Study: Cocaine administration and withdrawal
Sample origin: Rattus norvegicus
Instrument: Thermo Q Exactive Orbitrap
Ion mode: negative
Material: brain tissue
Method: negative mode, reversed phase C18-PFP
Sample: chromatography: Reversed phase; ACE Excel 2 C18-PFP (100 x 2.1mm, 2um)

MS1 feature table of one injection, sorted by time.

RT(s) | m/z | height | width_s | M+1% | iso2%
52 | 276.1 | 7.4e3 | 3 | - | -
52 | 545.2 | 6.1e3 | 2 | - | -
52 | 845.2 | 6.0e3 | 2 | - | -
52 | 764.2 | 5.8e3 | 7 | 42 | -
52 | 246.1 | 1.9e4 | 2 | 16 | -
52 | 455.9 | 1.0e4 | 2 | - | -
53 | 235.1 | 2.5e4 | 2 | - | -
53 | 262.0 | 1.8e4 | 2 | 12 | -
53 | 387.0 | 1.1e4 | 2 | - | -
53 | 838.2 | 1.0e4 | 2 | 82 | -
53 | 245.1 | 8.9e3 | 3 | - | -
53 | 414.0 | 7.1e3 | 3 | - | -
53 | 172.1 | 3.0e4 | 2 | - | -
53 | 217.1 | 1.8e4 | 2 | - | -
53 | 108.1 | 1.4e4 | 2 | 9 | -
53 | 228.1 | 9.6e3 | 2 | - | -
53 | 248.1 | 7.8e3 | 2 | - | -
53 | 369.0 | 6.4e3 | 2 | - | -
53 | 324.1 | 5.7e3 | 2 | - | -
54 | 302.9 | 2.5e4 | 2 | - | -
54 | 249.0 | 9.3e3 | 2 | - | -
54 | 389.1 | 8.9e3 | 2 | 23 | 14
54 | 237.1 | 8.4e3 | 2 | - | -
54 | 567.1 | 6.6e3 | 3 | 32 | -
54 | 343.2 | 5.8e3 | 2 | 36 | -
54 | 278.1 | 1.9e4 | 2 | 18 | -
54 | 318.1 | 1.1e4 | 2 | 29 | -
54 | 310.2 | 6.4e3 | 2 | 35 | -
54 | 280.2 | 6.0e3 | 3 | - | -
54 | 230.1 | 5.8e3 | 3 | - | -
54 | 296.1 | 5.6e3 | 2 | - | -
55 | 199.1 | 1.1e4 | 3 | - | -
55 | 820.1 | 8.2e3 | 2 | 48 | 14
55 | 763.2 | 2.1e4 | 4 | - | -
55 | 346.2 | 6.7e3 | 3 | - | -
56 | 867.1 | 2.4e4 | 2 | 37 | 16
56 | 856.2 | 8.7e3 | 2 | 41 | 10
56 | 606.1 | 7.6e3 | 2 | - | -
56 | 229.2 | 5.8e3 | 3 | - | -
56 | 265.1 | 1.6e4 | 2 | 19 | -
56 | 862.1 | 9.3e3 | 2 | 38 | 21
56 | 309.2 | 8.2e3 | 2 | - | -
56 | 146.1 | 7.8e3 | 2 | - | -
57 | 196.0 | 3.0e4 | 3 | - | -
57 | 151.0 | 2.0e4 | 2 | - | -
57 | 817.0 | 1.1e4 | 1 | - | -
57 | 949.2 | 7.5e3 | 3 | - | -
57 | 474.0 | 5.7e3 | 2 | 28 | -
57 | 197.0 | 1.2e4 | 3 | 23 | -
57 | 205.1 | 1.2e4 | 2 | - | -
57 | 357.1 | 8.4e3 | 2 | - | -
57 | 480.1 | 7.1e3 | 2 | - | -
58 | 589.0 | 3.2e4 | 2 | 22 | 6
58 | 187.1 | 1.1e4 | 3 | - | -
58 | 971.1 | 7.1e3 | 2 | 38 | 19
58 | 310.2 | 5.6e3 | 2 | - | -
58 | 610.9 | 1.7e4 | 2 | 24 | -
58 | 236.1 | 9.5e3 | 3 | - | -
59 | 372.1 | 2.0e4 | 2 | 17 | -
59 | 549.0 | 1.1e4 | 2 | 35 | 19
59 | 487.0 | 1.1e4 | 2 | 18 | 13
59 | 336.2 | 8.9e3 | 2 | - | -
59 | 413.2 | 1.1e4 | 5 | - | -
59 | 407.9 | 8.5e3 | 2 | 34 | -
60 | 424.9 | 6.0e3 | 2 | 16 | -
60 | 192.0 | 2.0e4 | 3 | - | -
61 | 349.2 | 3.1e4 | 4 | 22 | -
61 | 102.0 | 8.4e3 | 2 | - | -
61 | 299.1 | 8.3e3 | 2 | - | -
62 | 262.0 | 9.3e3 | 2 | 19 | -
62 | 329.2 | 6.2e3 | 2 | 32 | -
62 | 791.3 | 2.9e4 | 2 | - | -
62 | 230.1 | 2.1e4 | 2 | 20 | 9
62 | 376.2 | 1.9e4 | 2 | - | -
62 | 196.1 | 1.7e4 | 2 | - | -
62 | 259.2 | 1.3e4 | 2 | 19 | -
62 | 303.1 | 9.9e3 | 3 | - | -
62 | 791.9 | 9.7e3 | 4 | - | -
62 | 343.0 | 9.0e3 | 2 | 23 | 28
62 | 212.1 | 8.6e3 | 2 | - | -
62 | 215.2 | 7.3e3 | 3 | - | -
62 | 256.2 | 6.4e3 | 3 | - | -
62 | 631.1 | 5.9e3 | 2 | 38 | -
62 | 337.2 | 1.2e4 | 2 | 34 | 29
62 | 405.1 | 1.1e4 | 3 | 33 | 23
62 | 302.4 | 7.9e3 | 2 | - | -
62 | 918.1 | 7.8e3 | 2 | 58 | -
62 | 628.1 | 7.5e3 | 2 | 35 | -
62 | 300.0 | 7.2e3 | 3 | - | -
62 | 271.2 | 5.7e3 | 3 | - | -
63 | 394.1 | 2.5e4 | 2 | 24 | -
63 | 347.1 | 2.0e4 | 2 | 17 | -
63 | 121.0 | 1.3e4 | 4 | - | -
63 | 253.2 | 1.2e4 | 4 | - | -
63 | 154.1 | 8.6e3 | 4 | - | -
63 | 625.0 | 8.2e3 | 2 | - | -
63 | 402.2 | 7.4e3 | 2 | 39 | -
63 | 145.0 | 1.3e4 | 2 | 18 | -
63 | 217.1 | 1.1e4 | 3 | 19 | -
63 | 533.1 | 7.2e3 | 2 | 20 | -
63 | 177.0 | 5.5e3 | 2 | - | -
64 | 242.0 | 3.4e4 | 2 | - | -
65 | 165.0 | 3.3e4 | 11 | 12 | -
65 | 254.1 | 1.8e4 | 2 | - | -
65 | 362.0 | 2.5e4 | 2 | - | -
67 | 168.1 | 9.1e3 | 2 | - | -
67 | 355.1 | 5.8e3 | 3 | - | -
68 | 276.1 | 2.6e4 | 5 | 29 | -
68 | 553.0 | 8.0e3 | 4 | 30 | 15
68 | 701.9 | 7.2e3 | 3 | 39 | -
68 | 286.0 | 6.8e3 | 2 | - | -
68 | 577.3 | 8.7e3 | 3 | 32 | -
68 | 622.8 | 8.2e3 | 2 | 30 | 13
68 | 693.0 | 5.7e3 | 2 | 28 | -
69 | 233.0 | 9.3e3 | 2 | - | -
69 | 542.2 | 7.7e3 | 3 | 41 | -
69 | 182.1 | 7.2e3 | 4 | - | -
69 | 170.1 | 6.9e3 | 2 | - | -
70 | 361.1 | 2.2e4 | 2 | - | -
71 | 359.1 | 1.1e4 | 4 | 31 | -
71 | 405.2 | 9.8e3 | 2 | 17 | -
71 | 494.2 | 1.7e4 | 2 | 52 | 12
71 | 248.1 | 9.0e3 | 2 | 30 | -
71 | 244.2 | 5.5e3 | 2 | - | -
72 | 216.1 | 2.0e4 | 2 | 13 | -
72 | 203.1 | 8.3e3 | 2 | 21 | -
72 | 358.1 | 2.4e4 | 2 | - | -
72 | 180.1 | 8.3e3 | 3 | - | -
73 | 544.2 | 1.0e4 | 5 | 30 | -
73 | 191.0 | 7.5e3 | 4 | - | -
75 | 245.1 | 1.7e4 | 4 | - | -
75 | 206.1 | 1.4e4 | 3 | - | -
76 | 466.0 | 2.3e4 | 2 | 23 | 7
76 | 484.9 | 9.4e3 | 2 | 37 | -
76 | 230.2 | 8.0e3 | 3 | - | -
76 | 210.2 | 6.2e3 | 2 | - | -
77 | 992.1 | 1.5e4 | 4 | 37 | -
77 | 461.2 | 8.5e3 | 2 | 17 | -
77 | 396.2 | 7.3e3 | 2 | - | -
77 | 335.0 | 1.6e4 | 2 | 30 | -
77 | 181.0 | 6.7e3 | 2 | - | -
78 | 149.0 | 2.4e4 | 2 | 12 | -
78 | 337.2 | 1.9e4 | 2 | 12 | -
78 | 575.3 | 1.5e4 | 3 | 14 | -
79 | 398.2 | 1.3e4 | 2 | 26 | -
79 | 499.3 | 1.1e4 | 1 | 41 | 23
79 | 137.0 | 6.2e3 | 2 | - | -
79 | 407.2 | 5.5e3 | 2 | - | -
79 | 273.1 | 1.7e4 | 2 | - | -
79 | 582.3 | 1.1e4 | 2 | 31 | -
79 | 491.3 | 6.0e3 | 3 | 34 | -
79 | 510.0 | 5.8e3 | 1 | - | -
80 | 656.3 | 3.4e4 | 2 | 42 | 5
80 | 385.2 | 3.2e4 | 1 | 25 | -
80 | 370.1 | 2.2e4 | 2 | 22 | 10
80 | 473.1 | 1.8e4 | 2 | 19 | -
80 | 802.8 | 1.2e4 | 2 | - | -
80 | 192.1 | 7.2e3 | 2 | - | -
80 | 902.3 | 9.8e3 | 3 | 15 | -
80 | 883.9 | 9.7e3 | 3 | - | -
80 | 379.2 | 7.8e3 | 2 | 27 | -
80 | 739.4 | 7.5e3 | 2 | 47 | 26
80 | 822.1 | 6.6e3 | 2 | - | -
81 | 344.2 | 3.7e4 | 2 | 17 | 5
81 | 623.0 | 8.4e3 | 2 | - | -
81 | 503.1 | 7.6e3 | 4 | 31 | -
81 | 148.1 | 7.5e3 | 2 | - | -
81 | 820.3 | 7.0e3 | 2 | - | -
81 | 821.2 | 6.3e3 | 2 | - | -
81 | 188.0 | 2.6e4 | 2 | 12 | -
81 | 116.1 | 1.3e4 | 2 | - | -
81 | 957.7 | 1.1e4 | 2 | - | -
81 | 581.3 | 1.1e4 | 2 | - | -
81 | 362.1 | 9.5e3 | 3 | - | -
81 | 224.1 | 6.9e3 | 2 | - | -
82 | 401.2 | 2.8e4 | 2 | 24 | 9
82 | 358.2 | 1.3e4 | 2 | - | -
82 | 274.1 | 1.8e4 | 2 | 23 | -
82 | 340.2 | 6.6e3 | 3 | - | -
83 | 225.2 | 9.9e3 | 3 | 23 | -
83 | 469.1 | 9.4e3 | 2 | - | -
83 | 289.1 | 1.6e4 | 2 | - | -
83 | 503.8 | 1.6e4 | 2 | 37 | -
83 | 521.2 | 1.5e4 | 1 | - | -
83 | 149.0 | 7.3e3 | 2 | - | -
83 | 200.2 | 7.2e3 | 2 | - | -
83 | 215.1 | 5.5e3 | 2 | - | -
84 | 495.2 | 2.2e4 | 2 | 25 | 16
84 | 472.2 | 1.6e4 | 2 | 45 | -
84 | 155.1 | 1.4e4 | 2 | 12 | -
84 | 376.3 | 1.1e4 | 2 | - | -
84 | 525.1 | 9.1e3 | 2 | 42 | -
84 | 281.2 | 7.7e3 | 5 | - | -
84 | 343.4 | 6.2e3 | 3 | - | -
84 | 412.1 | 5.9e3 | 2 | - | -
84 | 296.2 | 5.5e3 | 2 | - | -
84 | 386.2 | 3.7e4 | 2 | 12 | 7
84 | 341.1 | 3.0e4 | 2 | 15 | -
84 | 424.1 | 1.6e4 | 2 | 22 | -
84 | 370.2 | 9.4e3 | 2 | - | -
84 | 190.1 | 7.2e3 | 2 | - | -
84 | 264.1 | 6.6e3 | 2 | - | -
84 | 360.2 | 5.8e3 | 2 | - | -
84 | 97.0 | 5.6e3 | 2 | - | -
84 | 474.4 | 5.5e3 | 2 | - | -
84 | 423.0 | 3.3e4 | 1 | - | -
84 | 553.3 | 1.4e4 | 2 | - | -
84 | 555.9 | 7.2e3 | 2 | - | -
85 | 381.1 | 3.6e4 | 2 | 13 | 9
85 | 298.2 | 1.1e4 | 2 | - | -
85 | 528.8 | 2.6e4 | 2 | 48 | -
85 | 116.1 | 7.8e3 | 2 | - | -
85 | 398.1 | 5.6e3 | 4 | - | -
86 | 146.1 | 1.2e4 | 2 | - | -
86 | 88.0 | 9.4e3 | 2 | - | -
86 | 459.2 | 7.3e3 | 1 | - | -
86 | 316.1 | 7.0e3 | 2 | - | -
86 | 374.2 | 3.5e4 | 2 | - | -
86 | 476.1 | 2.1e4 | 1 | 35 | 10
86 | 380.2 | 1.1e4 | 1 | - | -
86 | 302.1 | 9.9e3 | 2 | - | -
86 | 231.2 | 6.0e3 | 3 | - | -
86 | 290.1 | 1.0e4 | 2 | - | -
86 | 422.2 | 7.8e3 | 3 | - | -
87 | 454.1 | 3.3e4 | 2 | 17 | 6
87 | 160.0 | 2.1e4 | 2 | - | -
87 | 389.1 | 6.6e3 | 3 | - | -
87 | 391.1 | 6.3e3 | 2 | 33 | -
87 | 400.1 | 1.3e4 | 3 | 30 | -
87 | 769.0 | 6.5e3 | 3 | - | -
87 | 317.2 | 5.6e3 | 2 | - | -
88 | 236.1 | 1.8e4 | 2 | - | -
88 | 224.1 | 1.1e4 | 2 | - | -
88 | 272.2 | 8.6e3 | 2 | - | -
88 | 243.2 | 2.4e4 | 2 | - | -
88 | 244.2 | 9.2e3 | 2 | - | -
88 | 453.2 | 9.2e3 | 3 | - | -
88 | 440.2 | 5.7e3 | 3 | - | -
89 | 167.1 | 1.9e4 | 3 | 20 | -
89 | 465.2 | 1.2e4 | 2 | 43 | -
89 | 256.2 | 8.9e3 | 2 | - | -
89 | 324.1 | 2.9e4 | 2 | 16 | 12
89 | 221.2 | 2.9e4 | 2 | - | -
89 | 628.9 | 1.1e4 | 2 | 41 | 18
89 | 540.9 | 1.0e4 | 2 | 43 | -
89 | 279.2 | 8.4e3 | 2 | - | -
89 | 438.1 | 7.0e3 | 2 | - | -
89 | 289.2 | 6.0e3 | 3 | - | -
90 | 350.1 | 1.6e4 | 4 | 31 | 17
90 | 531.0 | 1.3e4 | 2 | - | -
90 | 206.1 | 8.7e3 | 2 | - | -
90 | 301.1 | 8.5e3 | 2 | - | -
90 | 259.2 | 2.1e4 | 2 | - | -
90 | 622.0 | 2.0e4 | 2 | 33 | 17
90 | 302.1 | 9.8e3 | 2 | - | -
90 | 475.2 | 7.6e3 | 2 | - | -
90 | 688.2 | 5.8e3 | 3 | - | -
91 | 257.2 | 2.9e4 | 2 | 21 | -
91 | 165.0 | 2.7e4 | 2 | - | -
91 | 274.1 | 2.1e4 | 2 | - | -
91 | 389.1 | 8.5e3 | 2 | - | -
91 | 811.1 | 3.5e4 | 2 | - | -
91 | 503.1 | 1.6e4 | 2 | - | -
91 | 680.0 | 1.3e4 | 2 | - | -
91 | 305.2 | 1.0e4 | 2 | 31 | -
91 | 700.0 | 9.3e3 | 2 | 43 | 21
91 | 228.1 | 8.8e3 | 2 | - | -
91 | 476.2 | 8.6e3 | 2 | - | -
91 | 756.0 | 6.7e3 | 2 | - | -
91 | 833.1 | 6.1e3 | 3 | - | -
91 | 620.0 | 5.9e3 | 1 | 62 | -
92 | 736.0 | 3.1e4 | 2 | 33 | 11
92 | 567.2 | 2.0e4 | 2 | - | -
92 | 294.1 | 1.7e4 | 2 | 21 | -
92 | 330.1 | 2.8e4 | 2 | - | -
92 | 681.1 | 1.8e4 | 2 | 33 | 12
92 | 597.9 | 1.5e4 | 2 | 45 | -
92 | 835.0 | 1.4e4 | 3 | 29 | 18
92 | 557.2 | 7.4e3 | 4 | - | -
92 | 712.3 | 5.5e3 | 5 | - | -
92 | 802.2 | 2.5e4 | 2 | - | -
92 | 551.0 | 1.4e4 | 3 | - | -
92 | 865.9 | 1.1e4 | 2 | 23 | -
93 | 208.1 | 1.5e4 | 2 | - | -
93 | 811.8 | 6.6e3 | 2 | - | -
93 | 719.3 | 6.1e3 | 2 | - | -
93 | 697.1 | 2.7e4 | 2 | 37 | 16
93 | 229.1 | 1.5e4 | 2 | 21 | -
93 | 420.2 | 1.4e4 | 2 | - | -
94 | 372.2 | 1.9e4 | 2 | 23 | -
94 | 663.9 | 1.7e4 | 1 | 40 | -
94 | 393.1 | 1.1e4 | 3 | - | -
94 | 713.0 | 6.6e3 | 3 | - | -
94 | 568.1 | 6.4e3 | 3 | - | -
94 | 369.2 | 2.6e4 | 2 | 20 | -
94 | 478.1 | 6.1e3 | 4 | - | -
95 | 945.9 | 1.3e4 | 2 | 53 | -
95 | 126.1 | 8.9e3 | 2 | - | -
95 | 343.0 | 6.8e3 | 2 | - | -
95 | 694.9 | 3.6e4 | 2 | 35 | -
95 | 259.1 | 2.9e4 | 2 | 15 | -
95 | 284.1 | 2.5e4 | 3 | - | -
95 | 768.8 | 2.0e4 | 2 | - | -
95 | 977.8 | 1.9e4 | 4 | - | -
95 | 895.9 | 1.6e4 | 2 | 36 | 21
95 | 824.9 | 1.2e4 | 4 | 44 | -
95 | 150.1 | 7.5e3 | 2 | - | -
95 | 979.8 | 7.0e3 | 1 | - | -
95 | 453.2 | 7.0e3 | 6 | - | -
96 | 316.1 | 2.1e4 | 2 | - | -
96 | 330.2 | 1.5e4 | 2 | 26 | -
96 | 663.1 | 9.7e3 | 2 | - | -
96 | 881.9 | 9.5e3 | 3 | - | -
96 | 587.1 | 8.8e3 | 3 | 34 | -
96 | 383.2 | 1.7e4 | 2 | 25 | 8
96 | 134.0 | 1.4e4 | 2 | - | -
96 | 240.2 | 6.0e3 | 2 | - | -
96 | 187.2 | 5.6e3 | 3 | - | -
97 | 435.1 | 1.0e4 | 4 | - | -
97 | 452.2 | 9.9e3 | 14 | - | -
97 | 217.1 | 8.1e3 | 2 | - | -
97 | 228.1 | 7.9e3 | 2 | - | -
97 | 447.2 | 6.7e3 | 3 | - | -
97 | 341.2 | 6.0e3 | 2 | 29 | -
97 | 251.1 | 1.9e4 | 2 | - | -
97 | 325.1 | 1.3e4 | 2 | - | -
97 | 393.0 | 1.3e4 | 2 | - | -
97 | 434.1 | 9.1e3 | 10 | - | -
97 | 162.1 | 6.3e3 | 3 | - | -
97 | 256.2 | 5.8e3 | 4 | - | -
98 | 158.1 | 2.0e4 | 2 | 11 | -
98 | 137.0 | 1.3e4 | 4 | - | -
98 | 436.2 | 1.2e4 | 2 | - | -
98 | 454.1 | 1.1e4 | 2 | 41 | -
98 | 245.0 | 7.8e3 | 2 | - | -
98 | 445.2 | 6.0e3 | 3 | 41 | -
98 | 619.0 | 1.6e4 | 3 | 54 | -
98 | 542.3 | 1.2e4 | 2 | - | -
98 | 677.3 | 7.8e3 | 2 | - | -
98 | 678.3 | 5.6e3 | 4 | - | -
99 | 484.9 | 2.9e4 | 2 | 25 | -
99 | 164.1 | 2.2e4 | 3 | - | -
99 | 316.1 | 1.7e4 | 2 | 35 | -
99 | 442.2 | 8.4e3 | 3 | 44 | -
99 | 549.2 | 6.6e3 | 2 | 49 | -
99 | 333.2 | 6.0e3 | 3 | - | -
99 | 262.2 | 5.7e3 | 2 | - | -
99 | 157.1 | 3.3e4 | 2 | - | -
99 | 437.3 | 1.5e4 | 2 | 33 | -
99 | 421.0 | 1.2e4 | 2 | 36 | -
99 | 350.3 | 8.4e3 | 3 | 34 | -
99 | 175.1 | 1.2e4 | 3 | - | -
99 | 544.1 | 8.0e3 | 2 | - | -
100 | 933.4 | 2.9e4 | 2 | 41 | 20
100 | 520.1 | 1.3e4 | 3 | - | -
100 | 269.0 | 1.0e4 | 2 | 24 | -
100 | 160.0 | 3.3e4 | 2 | 20 | -
100 | 227.1 | 3.3e4 | 2 | - | -
100 | 259.1 | 1.8e4 | 2 | 15 | -
100 | 475.2 | 9.8e3 | 2 | 35 | -
101 | 400.1 | 2.4e4 | 2 | - | -
101 | 635.2 | 6.8e3 | 3 | 52 | -
101 | 384.2 | 6.1e3 | 2 | 35 | -
101 | 129.0 | 5.9e3 | 3 | - | -
101 | 738.9 | 2.8e4 | 2 | 37 | 12
101 | 684.0 | 1.7e4 | 3 | 43 | -
101 | 467.0 | 1.0e4 | 2 | - | -
101 | 761.3 | 9.4e3 | 3 | 64 | -
101 | 412.1 | 7.6e3 | 4 | - | -
101 | 391.0 | 6.2e3 | 1 | - | -
101 | 229.2 | 6.1e3 | 4 | - | -
102 | 244.2 | 6.3e3 | 5 | - | -
102 | 238.1 | 3.5e4 | 2 | 28 | -
102 | 257.1 | 2.9e4 | 2 | - | -
102 | 256.2 | 2.0e4 | 4 | - | -
102 | 125.0 | 1.4e4 | 2 | - | -
102 | 190.1 | 7.1e3 | 2 | 19 | -
102 | 194.1 | 6.5e3 | 3 | - | -
102 | 626.8 | 5.9e3 | 3 | - | -
103 | 258.1 | 2.4e4 | 2 | - | -
103 | 274.2 | 1.2e4 | 2 | - | -
103 | 454.2 | 6.6e3 | 4 | - | -
103 | 854.2 | 5.8e3 | 5 | 49 | -
104 | 131.1 | 2.5e4 | 2 | - | -
104 | 400.1 | 2.4e4 | 2 | 28 | -
104 | 821.2 | 5.5e3 | 2 | - | -
104 | 362.2 | 8.0e3 | 2 | 31 | -
104 | 469.2 | 7.1e3 | 3 | - | -
104 | 384.3 | 5.7e3 | 2 | - | -
105 | 562.2 | 1.7e4 | 2 | 34 | -
105 | 267.1 | 1.5e4 | 2 | - | -
105 | 160.0 | 8.0e3 | 2 | - | -
105 | 187.1 | 6.1e3 | 2 | - | -
105 | 313.1 | 1.6e4 | 2 | - | -
105 | 531.2 | 1.3e4 | 2 | - | -
105 | 544.0 | 7.8e3 | 3 | - | -
105 | 782.2 | 6.0e3 | 3 | 41 | -
106 | 257.1 | 3.6e4 | 2 | - | -
106 | 252.1 | 2.3e4 | 2 | - | -
106 | 545.0 | 1.8e4 | 2 | 46 | 10
